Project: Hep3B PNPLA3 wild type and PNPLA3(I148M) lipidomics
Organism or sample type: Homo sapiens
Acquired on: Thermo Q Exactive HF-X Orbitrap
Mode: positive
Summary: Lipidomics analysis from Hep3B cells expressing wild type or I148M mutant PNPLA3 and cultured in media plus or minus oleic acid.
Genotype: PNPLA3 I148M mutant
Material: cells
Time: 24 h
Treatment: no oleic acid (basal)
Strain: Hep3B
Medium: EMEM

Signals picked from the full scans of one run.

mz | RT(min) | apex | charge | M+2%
679.6343 | 19.96 | 8.6e5 | - | -
1613.4468 | 19.96 | 7.4e5 | - | -
578.5215 | 19.98 | 5.2e6 | 1 | -
1625.4586 | 19.98 | 5.1e6 | 1 | 60
561.4871 | 19.98 | 4.9e6 | 1 | -
1599.4424 | 19.98 | 4.4e6 | 1 | 57
978.8103 | 19.98 | 4.0e6 | 1 | -
1828.5404 | 19.98 | 3.9e6 | 1 | -
684.6111 | 19.98 | 2.8e6 | - | -
864.7649 | 19.98 | 2.8e6 | 1 | 32
923.6795 | 19.98 | 2.7e6 | - | -
927.8022 | 19.98 | 2.0e6 | - | -
649.5181 | 19.98 | 2.0e6 | - | -
1637.4595 | 19.98 | 1.7e6 | 1 | 80
914.6483 | 19.98 | 1.7e6 | - | -
1751.5052 | 19.98 | 1.6e6 | 1 | -
1573.4285 | 19.98 | 1.5e6 | 1 | -
829.7269 | 19.98 | 1.3e6 | - | -
841.8445 | 19.98 | 1.0e6 | - | -
230.9430 | 19.98 | 9.0e5 | - | -
716.5519 | 19.98 | 7.5e5 | - | -
290.2685 | 19.98 | 7.5e5 | - | -
623.5024 | 19.99 | 6.1e6 | 1 | -
523.4716 | 19.99 | 6.0e6 | - | -
537.4868 | 19.99 | 5.5e6 | 1 | -
509.4561 | 19.99 | 5.3e6 | 1 | -
879.7364 | 19.99 | 3.3e6 | 1 | -
1663.4741 | 19.99 | 3.3e6 | - | -
1801.5199 | 19.99 | 3.2e6 | 1 | 103
214.3888 | 19.99 | 2.3e6 | - | -
687.6305 | 19.99 | 2.2e6 | - | -
963.8174 | 19.99 | 2.1e6 | 1 | -
1718.4459 | 19.99 | 1.7e6 | 1 | 86
384.3254 | 19.99 | 1.3e6 | - | -
224.1881 | 19.99 | 1.1e6 | - | -
302.7923 | 19.99 | 9.8e5 | - | -
1687.4730 | 20.01 | 4.3e6 | 1 | 97
952.7956 | 20.01 | 3.8e6 | 1 | -
1777.5191 | 20.01 | 3.1e6 | - | -
829.6678 | 20.01 | 2.4e6 | 1 | -
668.6164 | 20.01 | 1.8e6 | - | -
1726.4927 | 20.01 | 1.5e6 | - | -
702.5355 | 20.01 | 1.4e6 | - | -
1694.4402 | 20.01 | 1.4e6 | - | -
584.4728 | 20.01 | 1.1e6 | - | -
224.1942 | 20.01 | 1.1e6 | - | -
537.5349 | 20.01 | 8.6e5 | - | -
787.6783 | 20.02 | 2.9e6 | 1 | 22
938.8099 | 20.02 | 2.9e6 | - | -
888.9717 | 20.02 | 2.3e6 | - | -
962.8157 | 20.02 | 2.0e6 | - | -
1026.8484 | 20.04 | 3.1e6 | 1 | -
747.6623 | 20.04 | 8.8e5 | - | -
1406.0102 | 20.04 | 8.2e5 | - | -
881.6997 | 20.05 | 1.6e6 | 1 | -
587.5030 | 20.05 | 1.6e6 | - | -
658.5958 | 20.05 | 1.5e6 | - | -
759.6730 | 20.05 | 1.1e6 | 1 | -
672.5259 | 20.05 | 8.4e5 | - | -
868.6868 | 20.05 | 7.7e5 | - | -
271.1512 | 20.05 | 6.3e5 | - | -
1445.0220 | 20.05 | 5.6e5 | - | -
903.7863 | 20.05 | 5.5e5 | - | -
865.7251 | 20.07 | 5.8e6 | 1 | 16
825.6935 | 20.07 | 2.8e6 | 1 | -
916.7944 | 20.07 | 1.6e6 | 1 | -
891.7397 | 20.07 | 1.5e6 | 1 | -
707.6055 | 20.07 | 1.3e6 | 1 | -
1027.9129 | 20.07 | 8.5e5 | - | -
688.6340 | 20.07 | 5.0e5 | - | -
955.7700 | 20.08 | 4.6e6 | 1 | 24
971.7447 | 20.08 | 1.6e6 | - | -
419.3151 | 20.08 | 1.3e6 | - | -
730.6594 | 20.08 | 1.3e6 | - | -
338.3412 | 20.08 | 1.3e6 | - | -
565.5665 | 20.08 | 7.2e5 | - | -
915.7409 | 20.08 | 6.9e5 | - | -
234.0971 | 20.10 | 6.6e5 | - | -
204.0977 | 20.10 | 4.9e5 | - | -
980.8248 | 20.12 | 4.1e6 | 1 | 28
907.7732 | 20.12 | 1.5e6 | - | -
653.5490 | 20.12 | 1.4e6 | - | -
214.3831 | 20.12 | 1.0e6 | - | -
504.0409 | 20.12 | 8.9e5 | - | -
688.5206 | 20.12 | 7.4e5 | - | -
761.5879 | 20.12 | 6.1e5 | - | -
408.3676 | 20.12 | 5.6e5 | - | -
945.7300 | 20.13 | 4.8e6 | 1 | 38
966.8473 | 20.13 | 1.7e6 | - | -
369.3511 | 20.13 | 1.5e6 | - | -
925.6956 | 20.13 | 1.3e6 | - | -
965.8278 | 20.13 | 1.2e6 | - | -
1812.5163 | 20.13 | 1.2e6 | - | -
878.7774 | 20.13 | 1.0e6 | - | -
917.6263 | 20.13 | 1.0e6 | - | -
1837.5283 | 20.13 | 9.0e5 | - | -
1805.5531 | 20.14 | 4.9e6 | 1 | -
890.9640 | 20.14 | 2.9e6 | - | -
906.7079 | 20.14 | 2.7e6 | - | -
526.4309 | 20.14 | 2.3e6 | - | -
